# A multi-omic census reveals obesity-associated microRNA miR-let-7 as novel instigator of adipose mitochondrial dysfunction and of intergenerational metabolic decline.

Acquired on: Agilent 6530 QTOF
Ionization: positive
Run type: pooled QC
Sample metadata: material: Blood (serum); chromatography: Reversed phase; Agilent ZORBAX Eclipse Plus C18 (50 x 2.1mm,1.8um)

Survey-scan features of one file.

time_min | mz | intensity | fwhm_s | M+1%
4.07 | 195.121 | 1.0e3 | 3 | -
4.07 | 859.389 | 8.7e2 | 2 | 138
4.07 | 178.125 | 8.7e2 | 3 | -
4.07 | 407.166 | 8.5e2 | 2 | -
4.07 | 423.196 | 8.3e2 | 3 | -
4.08 | 368.190 | 3.4e3 | 1 | -
4.08 | 132.101 | 3.4e3 | 3 | -
4.08 | 360.157 | 1.5e3 | 3 | -
4.08 | 217.102 | 1.3e3 | 5 | -
4.08 | 613.270 | 1.2e3 | 4 | -
4.08 | 113.964 | 7.0e2 | 7 | -
4.09 | 341.044 | 4.1e3 | 2 | -
4.09 | 421.171 | 2.4e3 | 2 | 26
4.09 | 416.212 | 1.9e3 | 2 | -
4.09 | 363.026 | 1.6e3 | 2 | -
4.09 | 190.107 | 1.2e3 | 2 | -
4.09 | 338.177 | 9.6e2 | 2 | -
4.09 | 437.162 | 8.3e2 | 1 | -
4.09 | 991.364 | 8.1e2 | 3 | 146
4.09 | 42.035 | 8.0e2 | 6 | -
4.09 | 687.415 | 4.1e3 | 2 | 39
4.09 | 143.106 | 3.4e3 | 3 | -
4.09 | 183.099 | 1.4e3 | 3 | -
4.09 | 992.354 | 8.1e2 | 2 | -
4.09 | 480.246 | 7.1e2 | 1 | -
4.10 | 611.191 | 4.0e3 | 2 | 82
4.10 | 916.282 | 4.0e3 | 2 | 93
4.10 | 114.070 | 2.5e3 | 2 | -
4.10 | 908.296 | 2.3e3 | 2 | 96
4.10 | 605.867 | 2.0e3 | 2 | 80
4.10 | 911.308 | 1.8e3 | 2 | -
4.10 | 460.272 | 1.2e3 | 2 | -
4.10 | 125.095 | 9.0e2 | 2 | -
4.10 | 897.834 | 8.1e2 | 1 | -
4.10 | 927.775 | 7.8e2 | 3 | 102
4.10 | 912.296 | 7.7e2 | 3 | -
4.10 | 912.781 | 7.4e2 | 3 | -
4.10 | 610.857 | 7.1e2 | 3 | -
4.10 | 368.158 | 3.5e3 | 2 | -
4.10 | 567.241 | 1.8e3 | 3 | -
